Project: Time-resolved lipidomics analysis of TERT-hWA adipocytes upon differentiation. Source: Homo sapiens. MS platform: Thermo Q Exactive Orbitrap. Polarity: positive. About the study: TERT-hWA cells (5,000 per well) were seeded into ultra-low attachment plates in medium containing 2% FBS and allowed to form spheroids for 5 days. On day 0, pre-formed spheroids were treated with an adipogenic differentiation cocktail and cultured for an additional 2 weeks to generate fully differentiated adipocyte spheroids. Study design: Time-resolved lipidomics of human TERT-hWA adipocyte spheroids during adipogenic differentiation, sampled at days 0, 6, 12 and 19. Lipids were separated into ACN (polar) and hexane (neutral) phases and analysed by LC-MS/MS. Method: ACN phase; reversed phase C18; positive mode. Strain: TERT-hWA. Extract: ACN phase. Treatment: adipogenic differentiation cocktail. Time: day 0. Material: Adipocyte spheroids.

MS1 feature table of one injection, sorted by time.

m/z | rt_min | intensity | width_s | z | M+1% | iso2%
480.841 | 7.25 | 8.8e4 | 408 | - | - | -
373.070 | 7.25 | 4.0e4 | 229 | - | - | -
330.264 | 7.25 | 3.4e4 | 197 | - | - | -
330.300 | 7.25 | 3.1e4 | 13 | - | - | -
379.253 | 7.25 | 2.7e4 | 18 | - | - | -
1159.686 | 7.29 | 1.4e5 | 13 | 1 | 83 | -
1138.757 | 7.29 | 1.0e5 | 11 | - | - | -
431.918 | 7.29 | 7.0e4 | 315 | - | - | -
818.782 | 7.29 | 4.5e4 | 190 | - | - | -
572.847 | 7.34 | 1.0e5 | 414 | - | - | -
698.792 | 7.34 | 5.8e4 | 384 | - | - | -
257.100 | 7.34 | 2.6e4 | 21 | - | - | -
316.285 | 7.34 | 2.5e4 | 24 | - | - | -
510.356 | 7.38 | 8.5e4 | 27 | - | - | -
446.888 | 7.38 | 6.1e4 | 318 | - | - | -
708.821 | 7.38 | 5.6e4 | 334 | - | - | -
776.807 | 7.38 | 4.4e4 | 354 | - | - | -
447.380 | 7.38 | 3.7e4 | 27 | - | - | -
469.364 | 7.38 | 3.3e4 | 24 | - | - | -
535.399 | 7.42 | 8.1e4 | 11 | - | - | -
750.794 | 7.42 | 6.6e4 | 299 | - | - | -
408.919 | 7.42 | 3.5e4 | 117 | - | - | -
427.847 | 7.42 | 3.4e4 | 146 | - | - | -
672.778 | 7.42 | 3.0e4 | 45 | - | - | -
290.233 | 7.42 | 2.9e4 | 29 | - | - | -
400.233 | 7.42 | 2.9e4 | 53 | - | - | -
859.607 | 7.47 | 1.3e5 | 35 | 1 | 48 | -
534.395 | 7.47 | 1.2e5 | 11 | - | - | -
549.471 | 7.47 | 5.0e4 | 40 | - | - | -
352.248 | 7.47 | 3.3e4 | 19 | - | - | -
252.181 | 7.47 | 3.3e4 | 109 | - | - | -
385.154 | 7.47 | 3.2e4 | 53 | - | - | -
368.872 | 7.47 | 3.1e4 | 16 | - | - | -
563.822 | 7.47 | 2.9e4 | 69 | - | - | -
582.863 | 7.47 | 2.8e4 | 24 | - | - | -
376.379 | 7.51 | 5.7e4 | 40 | - | - | -
521.441 | 7.51 | 4.0e4 | 21 | - | - | -
447.315 | 7.51 | 3.9e4 | 32 | - | - | -
663.454 | 7.51 | 3.5e4 | 27 | - | - | -
571.379 | 7.56 | 6.0e4 | 11 | - | - | -
453.861 | 7.56 | 2.7e4 | 19 | - | - | -
308.207 | 7.56 | 2.7e4 | 32 | - | - | -
327.382 | 7.60 | 3.0e4 | 58 | - | - | -
259.205 | 7.60 | 2.8e4 | 40 | - | - | -
472.438 | 7.65 | 6.0e4 | 32 | - | - | -
709.826 | 7.65 | 4.3e4 | 275 | - | - | -
752.791 | 7.65 | 4.0e4 | 234 | - | - | -
316.176 | 7.65 | 3.0e4 | 19 | - | - | -
694.833 | 7.69 | 5.2e4 | 323 | - | - | -
283.190 | 7.69 | 3.5e4 | 126 | - | - | -
564.815 | 7.69 | 3.3e4 | 32 | - | - | -
680.481 | 7.74 | 4.2e4 | 224 | - | - | -
336.202 | 7.74 | 3.9e4 | 127 | - | - | -
820.780 | 7.74 | 3.2e4 | 77 | - | - | -
344.207 | 7.74 | 3.1e4 | 152 | - | - | -
319.224 | 7.74 | 2.6e4 | 40 | - | - | -
548.468 | 7.78 | 1.6e5 | 40 | - | - | -
534.453 | 7.78 | 1.1e5 | 43 | 1 | 33 | -
520.437 | 7.78 | 1.0e5 | 51 | - | - | -
307.190 | 7.78 | 5.7e4 | 45 | - | - | -
393.288 | 7.78 | 3.6e4 | 30 | - | - | -
322.295 | 7.78 | 3.0e4 | 83 | - | - | -
463.319 | 7.83 | 8.4e4 | 45 | - | - | -
641.838 | 7.83 | 4.9e4 | 371 | - | - | -
326.269 | 7.83 | 3.4e4 | 30 | - | - | -
408.332 | 7.83 | 2.6e4 | 16 | - | - | -
377.327 | 7.87 | 3.2e4 | 88 | - | - | -
399.251 | 7.87 | 2.9e4 | 59 | - | - | -
288.254 | 7.87 | 2.7e4 | 35 | - | - | -
499.319 | 7.92 | 1.6e5 | 35 | 1 | 32 | -
514.876 | 7.92 | 4.2e4 | 291 | - | - | -
309.131 | 7.92 | 3.0e4 | 27 | - | - | -
257.100 | 7.92 | 2.9e4 | 45 | - | - | -
344.035 | 7.92 | 2.7e4 | 21 | - | - | -
589.390 | 7.96 | 1.3e5 | 11 | - | - | -
778.539 | 7.96 | 9.0e4 | 32 | 1 | 53 | -
448.437 | 7.96 | 5.2e4 | 29 | - | - | -
317.136 | 7.96 | 3.0e4 | 64 | - | - | -
326.254 | 8.00 | 3.1e4 | 37 | - | - | -
317.886 | 8.00 | 3.1e4 | 59 | - | - | -
366.264 | 8.00 | 2.8e4 | 24 | - | - | -
293.288 | 8.00 | 2.6e4 | 29 | - | - | -
902.577 | 8.05 | 1.6e5 | 16 | 1 | 51 | -
702.536 | 8.05 | 3.0e4 | 48 | - | - | -
367.174 | 8.05 | 2.9e4 | 21 | - | - | -
830.809 | 8.05 | 2.9e4 | 21 | - | - | -
311.185 | 8.05 | 2.6e4 | 29 | - | - | -
614.819 | 8.09 | 9.8e4 | 352 | - | - | -
805.558 | 8.09 | 4.2e4 | 32 | - | - | -
400.903 | 8.09 | 3.6e4 | 186 | - | - | -
252.997 | 8.09 | 3.5e4 | 114 | - | - | -
265.143 | 8.09 | 3.2e4 | 35 | - | - | -
364.306 | 8.09 | 3.0e4 | 37 | - | - | -
601.472 | 8.09 | 2.6e4 | 35 | - | - | -
355.281 | 8.14 | 2.7e4 | 26 | - | - | -
399.178 | 8.18 | 4.4e4 | 289 | - | - | -
285.243 | 8.18 | 2.7e4 | 21 | - | - | -
582.863 | 8.18 | 2.6e4 | 40 | - | - | -
537.356 | 8.23 | 1.1e5 | 19 | - | - | -
906.827 | 8.23 | 5.1e4 | 188 | - | - | -
